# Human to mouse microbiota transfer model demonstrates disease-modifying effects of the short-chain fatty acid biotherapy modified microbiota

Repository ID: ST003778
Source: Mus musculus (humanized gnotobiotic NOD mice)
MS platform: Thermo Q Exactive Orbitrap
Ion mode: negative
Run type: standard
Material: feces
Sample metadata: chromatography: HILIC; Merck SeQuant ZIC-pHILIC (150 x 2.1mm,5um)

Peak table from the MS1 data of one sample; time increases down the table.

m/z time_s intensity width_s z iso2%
239.0589 273 8.7e4 16 - -
391.2001 273 7.1e4 8 - -
131.0638 273 5.8e4 6 - -
153.0919 274 1.8e5 17 - -
127.0764 274 1.5e5 27 - -
165.0920 274 1.2e5 16 - -
142.9170 274 6.6e4 29 - -
356.9043 274 5.0e4 13 - -
228.1606 275 1.5e5 10 - -
308.1403 276 5.6e4 18 - -
102.0559 276 4.5e4 26 - -
250.1443 277 8.8e4 7 - -
290.0293 277 6.8e4 13 - -
158.1267 277 4.0e4 5 - -
132.0565 278 1.3e5 8 - -
303.1334 278 7.8e4 29 - -
173.0823 278 7.7e4 19 - -
250.0367 278 7.0e4 29 - -
92.0253 278 6.6e4 16 - -
120.0566 278 5.3e4 17 - -
155.0715 278 5.1e4 12 - -
121.0521 278 4.9e4 6 - -
110.0246 278 3.9e4 12 - -
111.0199 278 3.2e4 6 - -
612.7956 279 4.6e4 5 - -
328.8795 280 7.5e4 17 - -
186.0782 280 5.9e4 8 - -
137.0244 280 5.8e4 15 - -
220.9363 280 4.9e4 11 - -
179.0547 280 4.6e4 9 - -
116.0505 280 4.4e4 7 - -
484.8495 280 4.3e4 6 - -
145.9835 282 8.1e4 22 - -
101.9807 282 6.9e4 20 - -
252.9959 283 1.2e5 9 - -
100.9889 283 5.6e4 14 - -
312.0117 284 6.6e4 13 - -
172.9579 284 6.5e4 21 - -
116.9284 284 5.2e4 19 - -
226.1085 284 4.8e4 12 - -
126.9050 284 7.2e4 19 - -
281.1603 284 7.2e4 13 - -
201.1032 285 1.1e5 35 - -
254.0681 285 7.2e4 12 - -
117.0193 285 4.0e4 16 - -
222.1583 286 6.1e4 19 - -
101.9890 286 4.1e4 16 - -
446.0002 287 1.4e5 14 - -
91.0300 287 1.0e5 20 - -
185.1185 287 7.0e4 19 - -
356.0102 288 8.4e4 12 - -
624.4335 288 7.4e4 10 - -
527.9466 288 5.5e4 10 - -
316.0177 289 9.8e4 15 - -
172.0659 289 7.8e4 8 - -
421.9819 289 7.7e4 14 - -
187.0609 289 6.0e4 9 - -
345.2033 289 5.7e4 6 - -
511.9718 290 1.5e5 13 - -
533.2527 290 1.3e5 46 - -
426.1554 290 1.1e5 11 - -
241.0868 290 8.9e4 16 - -
115.0399 290 7.9e4 24 - -
384.0265 290 7.3e4 16 - -
140.0717 290 5.8e4 12 - -
742.4983 290 5.6e4 17 - -
532.2575 290 5.4e4 15 - -
617.9355 290 4.9e4 16 - -
112.9814 290 4.5e4 10 - -
173.0950 291 2.0e5 12 - -
489.9898 291 8.2e4 9 - -
595.9532 291 6.4e4 13 - -
124.0014 291 5.7e4 13 - -
140.9191 291 5.5e4 31 - -
166.9838 291 5.1e4 28 - -
761.4723 291 4.9e4 20 - -
285.1029 291 3.9e4 10 - -
167.0199 291 3.6e4 7 - -
257.0748 292 1.8e5 13 - -
278.0622 292 1.6e5 16 - -
389.1667 292 1.3e5 7 - -
411.1481 292 1.2e5 11 - -
451.1406 292 1.2e5 7 - -
517.1125 292 9.4e4 7 - -
125.0242 292 8.1e4 15 - -
89.0243 292 8.1e4 33 - -
241.2175 292 6.9e4 22 - -
468.0073 292 6.9e4 16 - -
153.0556 292 3.2e4 10 - -
207.0121 293 1.3e5 19 - -
163.0765 293 9.5e4 16 - -
172.0397 293 5.8e4 9 - -
108.0535 293 4.4e4 13 - -
361.1411 293 4.3e4 8 - -
130.0271 293 3.4e4 10 - -
95.0137 294 4.4e4 19 - -
170.1020 294 4.3e4 11 - -
154.0874 295 1.8e5 33 - -
315.1815 295 7.4e4 9 - -
321.1357 295 5.6e4 19 - -
115.0852 296 8.4e4 6 - -
257.1505 296 6.2e4 10 - -
461.9740 296 5.2e4 7 - -
150.0018 296 4.1e4 7 - -
130.0471 297 2.0e5 9 - -
131.0637 297 1.4e5 15 - -
115.0911 297 9.7e4 5 - -
262.9068 297 6.4e4 25 - -
363.1813 297 3.8e4 5 - -
440.8600 298 1.4e5 7 - -
115.0677 298 1.1e5 4 - -
356.9039 298 7.4e4 6 - -
115.0622 298 7.3e4 7 - -
407.2803 298 6.6e4 12 - -
347.8854 298 5.5e4 6 - -
612.7956 298 4.5e4 6 - -
416.8413 298 1.6e5 7 - -
350.8699 298 1.5e5 9 - -
209.1183 298 1.5e5 24 - -
272.9216 298 1.3e5 14 - -
506.8314 298 1.1e5 6 - -
268.9245 298 1.0e5 29 - -
189.1133 298 9.2e4 13 - -
265.1476 298 8.9e4 27 - -
220.9365 298 7.4e4 8 - -
484.8497 298 7.0e4 4 - -
394.8513 298 5.7e4 5 - -
116.9285 298 5.0e4 4 - -
117.0805 298 4.9e4 10 - -
213.0559 298 4.3e4 7 - -
193.0504 299 1.2e5 11 - -
214.1449 299 1.1e5 8 - -
195.0663 299 9.4e4 8 - -
328.8789 299 8.7e4 9 - -
180.9259 299 8.5e4 33 - -
456.8331 299 7.6e4 6 - -
207.9450 299 7.5e4 27 - -
312.0115 299 6.8e4 12 - -
378.8859 299 6.5e4 5 - -
377.9823 299 6.1e4 27 - -
546.8231 299 5.5e4 4 - -
190.0511 299 3.3e4 4 - -
187.0970 300 1.2e5 10 - -
275.1290 300 7.7e4 20 - -
145.9705 300 4.2e4 5 - -
182.9231 300 3.4e4 6 - -
117.0921 301 1.6e5 13 - -
225.1133 301 1.2e5 6 - -
96.9773 301 9.6e4 18 - -
159.1024 302 1.1e5 13 - -
107.0362 303 1.8e5 7 - -
142.0660 303 1.6e5 32 - -
199.0976 303 1.6e5 6 - -
111.0087 303 1.5e5 6 - -
127.0764 303 1.3e5 6 - -
175.0975 303 1.3e5 7 - -
137.0354 303 1.3e5 7 - -
233.1029 303 1.2e5 7 - -
140.0350 303 1.2e5 6 - -
237.1346 303 1.0e5 10 - -
91.0300 303 9.4e4 8 - -
169.0870 303 9.3e4 34 - -
467.0694 303 9.2e4 6 - -
155.0713 303 9.1e4 6 - -
233.1545 303 8.4e4 24 - -
535.0811 303 7.7e4 6 - -
220.1790 303 7.4e4 41 - -
110.0246 303 6.7e4 10 - -
292.1923 303 6.3e4 32 - -
138.9874 303 5.0e4 7 - -
185.0818 304 2.0e5 6 - -
261.1352 304 1.9e5 5 - -
757.2213 304 1.8e5 6 - -
301.1443 304 1.6e5 6 - -
121.0763 304 1.5e5 4 - -
151.0399 304 1.2e5 27 - -
201.1130 304 1.1e5 7 - -
383.0885 304 1.0e5 6 - -
193.1082 304 1.0e5 9 - -
120.0455 304 9.1e4 9 - -
167.0200 304 8.5e4 6 - -
192.0666 304 8.3e4 7 - -
259.1189 304 7.5e4 4 - -
556.2213 304 7.4e4 5 - -
160.0401 304 6.9e4 17 - -
117.0198 304 5.2e4 21 - -
548.2508 305 1.9e5 6 - -
164.0352 305 1.9e5 9 - -
174.9859 305 1.6e5 13 - -
164.0717 305 1.4e5 15 - -
158.0609 305 9.2e4 18 - -
131.0577 305 8.5e4 6 - -
178.0585 305 7.7e4 11 - -
170.0822 305 6.8e4 34 - -
423.0828 305 5.3e4 7 - -
131.0814 306 1.6e5 13 - -
557.0618 306 1.6e5 9 - -
196.0284 306 1.2e5 15 - -
146.0610 306 8.9e4 20 - -
489.0539 306 8.1e4 14 - -
111.0200 306 4.9e4 17 - -
185.1055 307 2.0e5 38 - -
376.2929 307 6.0e4 7 - -
100.9889 307 5.9e4 9 - -
240.0837 308 6.7e4 16 - -
383.9918 308 5.7e4 5 - -
300.0596 308 4.4e4 6 - -
372.2215 309 1.1e5 33 - -
223.1083 309 8.0e4 23 - -
115.0667 310 1.7e5 8 - -
202.0901 310 1.0e5 21 - -
489.9549 310 6.2e4 11 - -
150.0558 310 5.3e4 13 - -
226.1084 310 5.1e4 14 - -
238.0864 310 1.7e5 21 - -
131.0853 310 1.3e5 8 - -
131.0610 310 1.3e5 19 - -
115.0881 310 1.2e5 17 - -
145.9835 310 8.1e4 35 - -
290.0287 310 5.1e4 4 - -
173.0820 311 1.3e5 23 - -
131.0900 311 1.0e5 14 - -
116.9285 311 5.0e4 20 - -
483.9469 311 4.6e4 60 - -
98.0247 311 3.9e4 36 - -
136.0524 311 3.8e4 4 - -
164.8908 312 1.4e5 21 - -
178.0954 312 4.1e4 18 - -
133.0869 312 3.6e4 5 - -
348.8835 312 3.4e4 7 - -
133.0391 313 1.5e5 20 - -
131.0517 313 1.4e5 5 - -
139.0070 313 5.6e4 75 - -
339.0983 313 5.0e4 22 - -
192.0663 313 4.7e4 6 - -
132.0312 313 4.6e4 23 - -
111.0555 313 3.9e4 12 - -
180.0337 314 2.0e5 20 - -
270.0494 314 1.4e5 28 - -
286.0713 314 8.6e4 15 - -
116.0505 314 7.6e4 16 - -
182.9233 314 4.3e4 54 - -
185.6075 314 3.7e4 16 - -
266.1089 315 1.2e5 23 - -
171.0121 315 7.9e4 23 - -
165.0192 315 7.1e4 19 - -
143.0614 315 5.8e4 21 - -
309.1714 315 4.6e4 10 - -
368.8690 315 4.5e4 12 - -
134.0244 315 3.3e4 7 - -
103.0400 316 2.0e5 43 - -
147.0664 316 7.8e4 27 - -
107.9342 316 5.1e4 10 - -
185.9633 316 4.1e4 7 - -
156.0666 316 3.4e4 62 - -
115.0681 317 1.7e5 13 - -
146.0247 317 1.1e5 31 - -
228.9569 317 5.1e4 70 - -
217.0981 317 4.7e4 25 - -
176.0717 318 7.7e4 18 - -
440.8867 318 6.8e4 91 - -
95.9855 318 6.2e4 78 - -
135.0654 319 1.0e5 29 - -
226.8913 319 8.2e4 20 - -
122.8981 319 5.1e4 14 - -
189.9427 319 4.9e4 72 - -
248.9727 319 4.4e4 10 - -
166.0612 319 4.3e4 13 - -
203.0825 320 5.4e4 26 - -
410.8258 320 4.5e4 20 - -
188.9480 320 3.6e4 6 - -
145.0675 321 1.1e5 6 - -
175.0617 321 6.1e4 6 - -
348.8830 321 5.2e4 15 - -
188.9304 321 4.3e4 29 - -
161.0735 321 3.7e4 5 - -
142.0509 321 3.7e4 52 - -
168.0304 321 3.5e4 7 - -
291.8951 322 8.7e4 7 - -
181.0255 322 5.7e4 23 - -
295.9068 322 4.5e4 30 - -
111.0200 322 3.6e4 15 - -
262.9072 323 9.4e4 63 - -
173.0454 323 5.5e4 21 - -
392.8542 323 3.9e4 26 - -
187.0608 323 3.8e4 16 - -
146.0743 323 1.3e5 21 - -
241.1081 323 5.2e4 11 - -
364.8740 323 4.6e4 20 - -
159.1025 323 4.3e4 26 - -
432.8151 323 4.3e4 63 - -
236.0081 323 3.7e4 12 - -
378.8859 324 9.2e4 91 - -
562.7974 324 6.0e4 53 - -
360.8874 324 4.5e4 24 - -
127.0399 324 3.8e4 21 - -
255.0564 324 3.6e4 11 - -
101.0242 324 3.5e4 8 - -
140.0718 324 3.4e4 27 - -
138.9414 325 7.6e4 132 - -
144.0690 325 5.5e4 23 - -
718.7590 325 5.4e4 29 - -
107.0363 326 1.5e5 7 - -
361.1291 326 1.4e5 25 - -
132.0566 326 1.2e5 6 - -
234.0096 326 8.9e4 19 - -
111.0562 326 5.5e4 15 - -
401.8709 326 5.4e4 49 - -
120.0566 326 5.4e4 19 - -
162.0560 326 3.6e4 41 - -
97.0407 326 3.2e4 6 - -
135.0379 327 1.2e5 12 - -
145.0568 327 1.0e5 20 - -
163.0622 327 7.4e4 6 - -
115.0676 327 6.9e4 7 - -
379.8813 327 6.7e4 81 - -
124.0514 327 4.6e4 5 - -
320.8971 327 4.3e4 25 - -
110.0358 327 4.1e4 7 - -
352.8634 328 6.6e4 72 - -
123.0451 328 4.0e4 27 - -
118.0410 328 3.5e4 6 - -
126.9049 329 6.6e4 13 - -
311.8913 329 3.4e4 8 - -
367.8814 330 9.8e4 61 - -
128.0353 330 7.7e4 129 - -
434.8438 330 7.3e4 50 - -
417.9750 330 6.9e4 68 - -
135.0771 330 6.1e4 8 - -
306.8972 330 5.3e4 28 - -
256.0364 330 5.2e4 21 - -
145.9787 330 4.5e4 36 - -
178.5953 330 3.4e4 9 - -
458.8285 331 5.3e4 27 - -
248.9731 331 3.6e4 5 - -
213.0769 332 8.7e4 24 - -
174.0560 332 5.8e4 32 - -
206.9114 332 3.4e4 49 - -
118.9516 332 3.3e4 58 - -
628.7690 333 7.0e4 72 - -
485.8473 333 3.9e4 30 - -
316.0449 333 3.2e4 39 - -
484.8500 334 1.2e5 96 - -
394.8507 334 1.1e5 73 - -
377.9824 334 1.0e5 79 - -
198.0158 334 4.6e4 15 - -
397.8600 334 3.5e4 54 - -
258.9090 334 3.3e4 21 - -
167.9317 335 6.5e4 70 - -
212.0549 335 4.1e4 28 - -
362.1326 335 3.7e4 23 - -
590.8137 335 3.1e4 41 - -
136.0535 336 1.5e5 21 - -
187.0513 336 6.6e4 29 - -
210.0967 336 4.1e4 24 - -
372.8776 336 3.9e4 29 - -
462.8682 336 3.6e4 26 - -
419.8734 337 5.2e4 25 - -
606.7829 337 4.6e4 57 - -
418.8423 337 3.2e4 57 - -
261.1499 337 3.2e4 22 - -
180.0665 337 9.8e4 25 - -
91.0157 337 7.6e4 7 - -
170.9968 337 4.9e4 54 - -
99.0199 337 3.6e4 27 - -
138.9875 337 3.5e4 77 - -
393.2007 337 3.2e4 22 - -
135.0671 338 1.7e5 23 - -
272.0890 338 1.4e5 23 - -
500.8206 338 1.0e5 77 - -
135.0423 338 9.4e4 8 - -
238.9129 338 3.7e4 18 - -
347.8856 339 1.6e5 68 - -
546.8235 339 1.0e5 74 - -
824.7235 339 6.2e4 64 - -
344.8777 339 5.7e4 43 - -
408.8547 339 4.8e4 54 - -
137.0629 339 4.2e4 9 - -
167.0825 340 1.1e5 25 - -
250.0367 340 8.6e4 96 - -
135.0391 340 7.6e4 15 - -
355.8728 341 7.0e4 35 - -
229.9352 341 4.3e4 30 - -
202.0992 342 1.0e5 25 - -
142.9172 342 4.3e4 86 - -
371.8720 342 4.3e4 15 - -
107.0363 343 1.3e5 6 - -
163.0623 343 8.5e4 5 - -
135.0762 343 5.5e4 5 - -
150.0674 343 3.5e4 9 - -
366.8438 343 3.3e4 53 - -
186.0783 343 3.3e4 6 - -
212.0753 343 3.2e4 53 - -
540.8141 344 4.7e4 55 - -
181.9918 345 9.2e4 22 - -
145.9706 345 8.5e4 83 - -
91.0118 346 6.6e4 12 - -
215.0756 347 5.0e4 19 - -
652.7873 347 3.4e4 47 - -
247.0822 348 1.2e5 22 - -
